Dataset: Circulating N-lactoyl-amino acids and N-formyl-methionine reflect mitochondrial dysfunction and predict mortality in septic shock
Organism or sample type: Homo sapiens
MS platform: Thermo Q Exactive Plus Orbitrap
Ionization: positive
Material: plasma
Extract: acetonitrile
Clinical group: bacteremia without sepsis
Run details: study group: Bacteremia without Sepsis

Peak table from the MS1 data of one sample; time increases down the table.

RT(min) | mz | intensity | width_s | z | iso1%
4.28 | 103.050 | 9.8e4 | 10 | - | -
4.28 | 235.092 | 8.6e4 | 5 | - | -
4.28 | 206.045 | 6.4e4 | 8 | - | -
4.28 | 301.118 | 6.4e4 | 19 | - | -
4.28 | 190.107 | 5.5e4 | 19 | - | -
4.28 | 785.585 | 4.4e4 | 15 | - | -
4.28 | 128.045 | 4.4e4 | 25 | - | -
4.28 | 73.028 | 4.1e4 | 12 | - | -
4.28 | 93.065 | 4.0e4 | 14 | - | -
4.28 | 266.105 | 3.5e4 | 9 | - | -
4.30 | 273.048 | 5.9e5 | 6 | 1 | 9
4.30 | 189.123 | 2.2e5 | 8 | - | -
4.30 | 132.066 | 1.7e5 | 7 | - | -
4.30 | 90.055 | 1.6e5 | 7 | - | -
4.30 | 371.032 | 1.5e5 | 6 | - | -
4.30 | 187.057 | 1.1e5 | 6 | - | -
4.30 | 286.114 | 9.8e4 | 7 | - | -
4.30 | 157.061 | 9.8e4 | 11 | - | -
4.30 | 217.068 | 9.3e4 | 8 | - | -
4.30 | 211.105 | 9.1e4 | 5 | - | -
4.30 | 200.092 | 7.7e4 | 11 | - | -
4.30 | 202.107 | 7.2e4 | 6 | - | -
4.30 | 640.368 | 6.5e4 | 5 | - | -
4.30 | 150.091 | 5.4e4 | 11 | - | -
4.30 | 370.036 | 5.2e4 | 5 | - | -
4.30 | 142.061 | 5.1e4 | 25 | - | -
4.30 | 122.060 | 4.5e4 | 17 | - | -
4.32 | 283.032 | 4.7e5 | 7 | - | -
4.32 | 245.077 | 3.5e5 | 6 | - | -
4.32 | 137.068 | 3.2e5 | 8 | - | -
4.32 | 505.185 | 2.2e5 | 4 | 1 | 31
4.32 | 277.104 | 2.0e5 | 5 | - | -
4.32 | 223.107 | 1.8e5 | 6 | - | -
4.32 | 147.047 | 1.6e5 | 6 | - | -
4.32 | 533.110 | 1.5e5 | 6 | - | -
4.32 | 240.084 | 1.5e5 | 10 | - | -
4.32 | 255.134 | 1.0e5 | 6 | - | -
4.32 | 164.074 | 8.1e4 | 10 | - | -
4.32 | 127.050 | 8.0e4 | 12 | - | -
4.32 | 555.092 | 7.9e4 | 5 | - | -
4.32 | 192.102 | 7.8e4 | 6 | - | -
4.32 | 565.261 | 6.6e4 | 10 | - | -
4.32 | 404.958 | 5.9e4 | 6 | - | -
4.32 | 265.043 | 5.8e4 | 6 | - | -
4.32 | 174.112 | 5.4e4 | 8 | - | -
4.32 | 402.111 | 4.4e4 | 5 | - | -
4.32 | 268.056 | 4.3e4 | 5 | - | -
4.32 | 309.142 | 4.1e4 | 5 | - | -
4.32 | 639.357 | 3.4e4 | 6 | - | -
4.34 | 289.040 | 5.7e5 | 7 | 1 | 11
4.34 | 150.076 | 4.4e5 | 6 | - | -
4.34 | 142.086 | 4.3e5 | 6 | - | -
4.34 | 391.116 | 2.9e5 | 5 | - | -
4.34 | 396.072 | 2.8e5 | 6 | - | -
4.34 | 473.063 | 2.3e5 | 6 | 1 | 17
4.34 | 198.058 | 2.2e5 | 5 | - | -
4.34 | 209.055 | 1.2e5 | 6 | - | -
4.34 | 432.143 | 9.1e4 | 6 | - | -
4.34 | 174.124 | 8.9e4 | 10 | - | -
4.34 | 305.014 | 8.4e4 | 6 | - | -
4.34 | 418.054 | 7.8e4 | 5 | - | -
4.34 | 551.209 | 7.5e4 | 7 | - | -
4.34 | 71.060 | 7.1e4 | 10 | - | -
4.34 | 155.045 | 6.6e4 | 5 | - | -
4.34 | 70.065 | 6.4e4 | 12 | - | -
4.34 | 225.098 | 6.4e4 | 6 | - | -
4.34 | 160.043 | 5.6e4 | 5 | - | -
4.34 | 193.082 | 4.8e4 | 5 | - | -
4.34 | 285.121 | 4.7e4 | 7 | - | -
4.34 | 553.004 | 4.6e4 | 6 | - | -
4.34 | 413.079 | 4.4e4 | 5 | - | -
4.34 | 618.384 | 4.1e4 | 7 | - | -
4.36 | 88.076 | 4.4e5 | 20 | - | -
4.36 | 168.077 | 2.6e5 | 10 | - | -
4.36 | 215.064 | 2.2e5 | 7 | - | -
4.36 | 203.116 | 1.7e5 | 8 | - | -
4.36 | 546.254 | 1.5e5 | 6 | 1 | 23
4.36 | 258.073 | 1.3e5 | 6 | - | -
4.36 | 224.100 | 1.2e5 | 8 | - | -
4.36 | 495.045 | 1.2e5 | 6 | - | -
4.36 | 158.129 | 8.4e4 | 10 | - | -
4.36 | 244.064 | 8.4e4 | 6 | - | -
4.36 | 162.022 | 6.1e4 | 5 | - | -
4.36 | 231.038 | 4.4e4 | 5 | - | -
4.36 | 119.126 | 3.8e4 | 8 | - | -
4.38 | 159.113 | 8.7e5 | 7 | 1 | 7
4.38 | 284.064 | 4.3e5 | 7 | 1 | 10
4.38 | 637.355 | 1.9e5 | 7 | 1 | 49
4.38 | 632.400 | 1.8e5 | 7 | 1 | 35
4.38 | 247.105 | 1.7e5 | 7 | - | -
4.38 | 413.017 | 1.4e5 | 8 | - | -
4.38 | 615.373 | 1.3e5 | 7 | 1 | 30
4.38 | 385.309 | 1.3e5 | 6 | - | -
4.38 | 403.320 | 1.0e5 | 7 | - | -
4.38 | 659.337 | 9.8e4 | 10 | - | -
4.38 | 543.280 | 8.8e4 | 7 | - | -
4.38 | 209.102 | 6.7e4 | 5 | - | -
4.38 | 244.092 | 6.5e4 | 5 | - | -
4.38 | 597.363 | 5.4e4 | 6 | - | -
4.38 | 326.049 | 5.1e4 | 6 | - | -
4.38 | 331.226 | 4.8e4 | 7 | - | -
4.38 | 377.191 | 4.5e4 | 5 | - | -
4.38 | 434.999 | 4.5e4 | 6 | - | -
4.38 | 127.075 | 3.4e4 | 20 | - | -
4.38 | 233.113 | 3.3e4 | 5 | - | -
4.40 | 304.161 | 6.9e5 | 7 | 1 | 13
4.40 | 100.076 | 5.7e5 | 6 | 1 | 7
4.40 | 124.076 | 2.2e5 | 10 | - | -
4.40 | 223.169 | 6.6e4 | 5 | - | -
4.40 | 350.082 | 6.1e4 | 6 | - | -
4.40 | 135.044 | 5.3e4 | 7 | - | -
4.42 | 165.013 | 7.5e5 | 8 | - | -
4.42 | 221.092 | 7.2e5 | 7 | - | -
4.42 | 305.086 | 3.2e5 | 6 | - | -
4.42 | 171.113 | 3.0e5 | 6 | - | -
4.42 | 327.068 | 2.5e5 | 6 | - | -
4.42 | 220.108 | 1.9e5 | 35 | - | -
4.42 | 243.074 | 1.8e5 | 6 | - | -
4.42 | 746.467 | 1.8e5 | 6 | 1 | 31
4.42 | 228.994 | 1.6e5 | 10 | - | -
4.42 | 256.129 | 1.3e5 | 5 | - | -
4.42 | 129.055 | 1.2e5 | 6 | - | -
4.42 | 237.087 | 9.9e4 | 7 | - | -
4.42 | 188.128 | 9.7e4 | 11 | - | -
4.42 | 489.207 | 6.4e4 | 4 | - | -
4.42 | 318.090 | 6.3e4 | 6 | - | -
4.42 | 348.238 | 6.2e4 | 6 | - | -
4.42 | 222.972 | 5.6e4 | 8 | - | -
4.42 | 175.086 | 5.0e4 | 16 | - | -
4.42 | 159.149 | 4.9e4 | 12 | - | -
4.42 | 277.089 | 4.8e4 | 6 | - | -
4.42 | 269.149 | 4.7e4 | 5 | - | -
4.42 | 218.102 | 4.0e4 | 10 | - | -
4.42 | 194.065 | 3.8e4 | 5 | - | -
4.42 | 492.957 | 3.7e4 | 5 | - | -
4.42 | 234.087 | 3.7e4 | 13 | - | -
4.42 | 279.134 | 3.6e4 | 5 | - | -
4.44 | 199.063 | 7.5e5 | 6 | 1 | 7
4.44 | 80.049 | 6.6e5 | 12 | 1 | 8
4.44 | 221.045 | 5.5e5 | 7 | 1 | 10
4.44 | 158.081 | 3.4e5 | 6 | - | -
4.44 | 176.092 | 2.2e5 | 6 | - | -
4.44 | 115.075 | 9.3e4 | 7 | - | -
4.44 | 297.105 | 8.7e4 | 8 | - | -
4.44 | 197.078 | 8.5e4 | 5 | - | -
4.44 | 382.070 | 5.7e4 | 6 | - | -
4.44 | 265.056 | 4.8e4 | 6 | - | -
4.44 | 82.065 | 4.7e4 | 7 | - | -
4.46 | 275.123 | 1.7e5 | 7 | - | -
4.46 | 140.070 | 1.3e5 | 5 | - | -
4.46 | 234.024 | 1.1e5 | 8 | - | -
4.46 | 156.065 | 8.9e4 | 8 | - | -
4.46 | 257.113 | 6.9e4 | 6 | - | -
4.46 | 392.094 | 6.5e4 | 5 | - | -
4.46 | 408.069 | 5.6e4 | 6 | - | -
4.46 | 237.019 | 4.4e4 | 8 | - | -
4.46 | 475.246 | 3.9e4 | 5 | - | -
4.46 | 174.076 | 3.6e4 | 10 | - | -
4.46 | 192.039 | 3.3e4 | 5 | - | -
4.48 | 206.040 | 3.9e5 | 6 | - | -
4.48 | 80.948 | 3.7e5 | 32 | - | -
4.48 | 172.097 | 2.6e5 | 8 | - | -
4.48 | 215.103 | 2.4e5 | 7 | - | -
4.48 | 353.191 | 1.7e5 | 8 | - | -
4.48 | 198.974 | 1.5e5 | 5 | - | -
4.48 | 82.945 | 1.5e5 | 31 | - | -
4.48 | 263.998 | 8.7e4 | 5 | - | -
4.48 | 324.080 | 8.3e4 | 7 | - | -
4.48 | 96.922 | 7.2e4 | 30 | - | -
4.48 | 176.992 | 6.6e4 | 5 | - | -
4.48 | 117.102 | 4.8e4 | 11 | - | -
4.48 | 171.088 | 4.2e4 | 6 | - | -
4.48 | 203.081 | 4.1e4 | 6 | - | -
4.50 | 204.087 | 7.7e5 | 11 | 1 | 8
4.50 | 162.076 | 3.4e5 | 6 | - | -
4.50 | 138.055 | 2.8e5 | 12 | - | -
4.50 | 186.112 | 2.0e5 | 6 | - | -
4.50 | 74.071 | 2.0e5 | 6 | - | -
4.50 | 126.055 | 1.6e5 | 13 | - | -
4.50 | 362.151 | 1.4e5 | 12 | - | -
4.50 | 155.010 | 1.1e5 | 5 | - | -
4.50 | 192.123 | 9.2e4 | 7 | - | -
4.50 | 73.076 | 6.6e4 | 18 | - | -
4.50 | 242.113 | 6.5e4 | 10 | - | -
4.50 | 151.084 | 6.4e4 | 6 | - | -
4.50 | 157.072 | 6.4e4 | 5 | - | -
4.50 | 89.035 | 4.9e4 | 22 | - | -
4.50 | 492.143 | 4.8e4 | 6 | - | -
4.50 | 97.065 | 4.3e4 | 25 | - | -
4.52 | 129.102 | 5.0e5 | 6 | - | -
4.52 | 128.071 | 3.9e5 | 6 | - | -
4.52 | 186.076 | 3.3e5 | 10 | - | -
4.52 | 142.086 | 3.3e5 | 7 | - | -
4.52 | 184.058 | 3.0e5 | 5 | - | -
4.52 | 160.097 | 2.3e5 | 6 | - | -
4.52 | 75.055 | 1.7e5 | 78 | - | -
4.52 | 277.176 | 1.6e5 | 5 | - | -
4.52 | 302.196 | 1.3e5 | 8 | 1 | 19
4.52 | 199.058 | 1.3e5 | 6 | - | -
4.52 | 359.108 | 1.2e5 | 7 | - | -
4.52 | 120.102 | 1.2e5 | 7 | - | -
4.52 | 415.114 | 1.1e5 | 5 | - | -
4.52 | 465.168 | 9.8e4 | 5 | - | -
4.52 | 321.078 | 7.9e4 | 6 | - | -
4.52 | 382.056 | 7.8e4 | 8 | - | -
4.52 | 302.037 | 6.8e4 | 8 | - | -
4.52 | 187.058 | 5.4e4 | 5 | - | -
4.52 | 179.029 | 4.8e4 | 6 | - | -
4.52 | 219.135 | 4.2e4 | 7 | - | -
4.54 | 260.053 | 9.0e5 | 8 | 1 | 9
4.54 | 217.118 | 8.8e5 | 7 | 1 | 8
4.54 | 262.038 | 8.3e5 | 10 | 1 | 10
4.54 | 122.081 | 7.3e5 | 11 | - | -
4.54 | 154.047 | 5.2e5 | 6 | - | -
4.54 | 306.002 | 4.2e5 | 10 | 1 | 10
4.54 | 162.014 | 4.1e5 | 6 | - | -
4.54 | 204.044 | 3.4e5 | 6 | - | -
4.54 | 215.064 | 2.2e5 | 5 | - | -
4.54 | 104.992 | 1.9e5 | 28 | - | -
4.54 | 230.139 | 1.6e5 | 7 | - | -
4.54 | 147.022 | 1.5e5 | 6 | - | -
4.54 | 359.124 | 1.4e5 | 8 | - | -
4.54 | 90.055 | 1.3e5 | 7 | - | -
4.54 | 99.066 | 1.2e5 | 50 | - | -
4.54 | 283.140 | 1.1e5 | 6 | - | -
4.54 | 188.049 | 9.6e4 | 6 | - | -
4.54 | 72.044 | 8.9e4 | 7 | - | -
4.54 | 136.048 | 8.8e4 | 10 | - | -
4.54 | 176.029 | 8.7e4 | 5 | - | -
4.54 | 279.031 | 8.5e4 | 7 | - | -
4.54 | 184.037 | 8.4e4 | 5 | - | -
4.54 | 327.983 | 8.4e4 | 10 | - | -
4.54 | 137.071 | 8.2e4 | 8 | - | -
4.54 | 321.976 | 7.6e4 | 10 | - | -
4.54 | 199.108 | 7.2e4 | 5 | - | -
4.54 | 190.045 | 7.1e4 | 5 | - | -
4.54 | 180.099 | 6.2e4 | 5 | - | -
4.54 | 162.112 | 6.2e4 | 10 | - | -
4.54 | 295.132 | 6.0e4 | 5 | - | -
4.54 | 105.037 | 5.8e4 | 5 | - | -
4.54 | 360.074 | 4.9e4 | 6 | - | -
4.54 | 101.035 | 4.5e4 | 26 | - | -
4.54 | 170.092 | 4.5e4 | 19 | - | -
4.54 | 170.118 | 4.4e4 | 7 | - | -
4.54 | 229.155 | 4.4e4 | 5 | - | -
4.54 | 203.103 | 4.3e4 | 6 | - | -
4.54 | 184.043 | 4.1e4 | 5 | - | -
4.54 | 439.114 | 4.1e4 | 7 | - | -
4.54 | 198.074 | 4.0e4 | 7 | - | -
4.54 | 88.022 | 3.9e4 | 16 | - | -
4.56 | 102.055 | 8.8e5 | 7 | 1 | 3
4.56 | 194.022 | 8.6e5 | 8 | 1 | 5
4.56 | 157.061 | 7.8e5 | 6 | - | -
4.56 | 148.043 | 7.5e5 | 6 | - | -
4.56 | 175.071 | 6.7e5 | 7 | 1 | 7
4.56 | 144.066 | 5.2e5 | 7 | - | -
4.56 | 85.028 | 4.8e5 | 6 | - | -
4.56 | 102.037 | 4.6e5 | 6 | - | -
4.56 | 239.100 | 4.5e5 | 7 | - | -
4.56 | 200.128 | 3.6e5 | 7 | - | -
4.56 | 87.026 | 3.0e5 | 7 | - | -
4.56 | 433.070 | 2.1e5 | 6 | - | -
4.56 | 251.075 | 2.0e5 | 5 | - | -
4.56 | 240.120 | 1.6e5 | 6 | - | -
4.56 | 251.981 | 1.5e5 | 7 | - | -
4.56 | 159.065 | 1.3e5 | 6 | - | -
4.56 | 252.109 | 1.2e5 | 5 | - | -
4.56 | 146.027 | 9.2e4 | 6 | - | -
4.56 | 265.091 | 9.2e4 | 5 | - | -
4.56 | 243.139 | 8.6e4 | 5 | - | -
4.56 | 220.151 | 7.5e4 | 5 | - | -
4.56 | 112.076 | 6.5e4 | 14 | - | -
4.56 | 118.031 | 6.5e4 | 10 | - | -
4.56 | 216.171 | 5.2e4 | 10 | - | -
4.56 | 216.032 | 5.0e4 | 7 | - | -
4.56 | 105.052 | 4.7e4 | 5 | - | -
4.56 | 253.977 | 4.7e4 | 6 | - | -
4.56 | 105.000 | 4.6e4 | 5 | - | -
4.56 | 331.040 | 4.6e4 | 6 | - | -
4.56 | 74.024 | 4.1e4 | 7 | - | -
4.56 | 375.098 | 3.6e4 | 6 | - | -
4.58 | 246.095 | 7.9e5 | 6 | - | -
4.58 | 228.117 | 3.5e5 | 5 | - | -
4.58 | 224.113 | 2.2e5 | 6 | - | -
4.58 | 247.079 | 1.4e5 | 6 | - | -
4.58 | 262.068 | 1.1e5 | 5 | - | -
4.58 | 259.115 | 9.8e4 | 5 | - | -
4.58 | 195.113 | 8.1e4 | 4 | - | -
4.58 | 134.031 | 7.5e4 | 5 | - | -
4.58 | 261.217 | 5.8e4 | 5 | - | -
4.58 | 209.996 | 4.7e4 | 6 | - | -
4.58 | 147.076 | 4.7e4 | 11 | - | -
4.60 | 196.985 | 2.7e5 | 6 | - | -
4.60 | 284.020 | 2.0e5 | 10 | - | -
4.60 | 211.071 | 1.3e5 | 11 | - | -
4.60 | 395.152 | 1.1e5 | 6 | - | -
4.60 | 157.097 | 8.2e4 | 6 | - | -
4.60 | 194.102 | 7.7e4 | 16 | - | -
4.60 | 184.046 | 3.5e4 | 6 | - | -
4.62 | 118.093 | 5.3e5 | 8 | 1 | 15
4.62 | 80.049 | 4.8e5 | 6 | - | -
4.62 | 389.131 | 3.3e5 | 6 | - | -
4.62 | 367.150 | 2.6e5 | 7 | 1 | 30
4.62 | 366.094 | 2.0e5 | 7 | 1 | 22
4.62 | 279.084 | 1.8e5 | 7 | - | -
4.62 | 217.020 | 1.2e5 | 7 | - | -
4.62 | 373.169 | 9.6e4 | 7 | - | -
4.62 | 372.114 | 6.2e4 | 11 | - | -
4.62 | 107.967 | 4.9e4 | 18 | - | -
4.62 | 93.021 | 4.6e4 | 30 | - | -
4.64 | 356.141 | 4.9e5 | 11 | 1 | 12
4.64 | 334.159 | 4.9e5 | 8 | 1 | 16
4.64 | 128.953 | 2.5e5 | 7 | - | -
4.64 | 372.102 | 2.1e5 | 7 | - | -
4.64 | 260.149 | 1.6e5 | 6 | - | -
4.64 | 292.150 | 1.0e5 | 6 | - | -
4.64 | 190.008 | 7.3e4 | 7 | - | -
4.64 | 275.196 | 7.0e4 | 5 | - | -
4.64 | 142.122 | 4.9e4 | 27 | - | -
4.64 | 378.122 | 4.8e4 | 5 | - | -
4.66 | 145.099 | 8.1e5 | 7 | - | -
4.66 | 182.058 | 3.3e5 | 7 | - | -
4.66 | 262.178 | 7.6e4 | 5 | - | -
4.66 | 339.038 | 6.2e4 | 7 | - | -
4.66 | 248.198 | 5.9e4 | 6 | - | -
4.66 | 245.037 | 5.0e4 | 18 | - | -
4.66 | 178.035 | 4.2e4 | 29 | - | -
4.68 | 136.062 | 8.0e4 | 69 | - | -
4.68 | 317.207 | 7.7e4 | 6 | - | -
4.68 | 613.094 | 5.9e4 | 7 | - | -
4.68 | 343.222 | 5.6e4 | 5 | - | -
4.68 | 206.067 | 4.8e4 | 32 | - | -
4.68 | 115.095 | 3.5e4 | 29 | - | -
4.70 | 156.077 | 3.7e5 | 13 | - | -
4.70 | 98.096 | 3.4e5 | 4 | - | -
4.70 | 490.990 | 1.7e5 | 5 | - | -
4.70 | 203.150 | 8.4e4 | 8 | - | -
4.70 | 693.361 | 7.7e4 | 7 | - | -
4.70 | 249.992 | 6.6e4 | 6 | - | -
4.70 | 387.120 | 5.2e4 | 11 | - | -
4.72 | 433.031 | 6.3e5 | 7 | - | -
4.72 | 88.076 | 4.7e5 | 11 | - | -
4.72 | 178.086 | 4.1e5 | 6 | - | -
4.72 | 408.098 | 2.7e5 | 7 | - | -
4.72 | 177.134 | 1.7e5 | 5 | - | -
4.72 | 449.005 | 1.4e5 | 6 | - | -
4.72 | 400.058 | 1.2e5 | 6 | - | -
4.72 | 185.004 | 9.8e4 | 7 | - | -
4.72 | 843.072 | 9.7e4 | 5 | - | -
4.72 | 197.089 | 9.5e4 | 10 | - | -
4.72 | 132.044 | 9.0e4 | 7 | - | -
4.72 | 245.948 | 8.7e4 | 12 | - | -
4.72 | 110.071 | 8.4e4 | 21 | - | -
4.72 | 329.080 | 8.0e4 | 17 | - | -
4.72 | 141.041 | 7.7e4 | 20 | - | -
4.72 | 113.023 | 7.1e4 | 8 | - | -
4.72 | 815.082 | 6.6e4 | 5 | - | -
4.72 | 223.055 | 4.4e4 | 5 | - | -
4.74 | 228.010 | 7.5e5 | 7 | 1 | 4
4.74 | 427.023 | 4.9e5 | 7 | - | -
4.74 | 271.074 | 4.1e5 | 9 | - | -
4.74 | 233.063 | 3.1e5 | 8 | - | -
4.74 | 799.109 | 2.9e5 | 6 | - | -
4.74 | 309.030 | 2.0e5 | 6 | - | -
4.74 | 243.984 | 2.0e5 | 7 | - | -
4.74 | 207.058 | 1.6e5 | 11 | - | -
4.74 | 616.070 | 1.3e5 | 6 | - | -
4.74 | 638.051 | 1.2e5 | 6 | - | -
4.74 | 311.037 | 1.0e5 | 6 | - | -
4.74 | 306.030 | 9.9e4 | 5 | - | -
4.74 | 323.000 | 7.5e4 | 5 | - | -
4.74 | 327.008 | 3.9e4 | 34 | - | -
4.76 | 137.079 | 8.5e5 | 4 | - | -
4.76 | 375.139 | 5.4e5 | 7 | 1 | 17
4.76 | 175.108 | 4.3e5 | 9 | - | -
4.76 | 396.069 | 3.9e5 | 7 | 1 | 14
4.76 | 204.063 | 3.3e5 | 6 | - | -
4.76 | 307.026 | 3.2e5 | 6 | - | -
4.76 | 402.077 | 3.0e5 | 6 | 1 | 19
4.76 | 226.045 | 2.8e5 | 7 | - | -
4.76 | 351.062 | 2.4e5 | 7 | - | -
4.76 | 438.234 | 2.0e5 | 6 | - | -
4.76 | 126.066 | 1.7e5 | 6 | - | -
4.76 | 258.108 | 1.5e5 | 6 | - | -
4.76 | 386.116 | 1.4e5 | 20 | - | -
4.76 | 206.028 | 1.0e5 | 5 | - | -
4.76 | 108.044 | 8.1e4 | 21 | - | -
4.76 | 358.113 | 7.1e4 | 5 | - | -
4.76 | 370.051 | 6.1e4 | 5 | - | -
4.76 | 367.036 | 5.4e4 | 8 | - | -
4.76 | 763.317 | 4.8e4 | 9 | - | -
4.78 | 95.049 | 9.5e5 | 7 | 1 | 6
4.78 | 134.117 | 7.3e5 | 8 | - | -
4.78 | 539.187 | 5.5e5 | 6 | 1 | 28
4.78 | 118.065 | 4.9e5 | 7 | - | -
4.78 | 121.065 | 3.5e5 | 6 | - | -
4.78 | 390.105 | 2.9e5 | 6 | - | -
4.78 | 201.160 | 2.6e5 | 7 | - | -
4.78 | 348.068 | 2.6e5 | 9 | - | -
4.78 | 183.078 | 2.5e5 | 7 | - | -
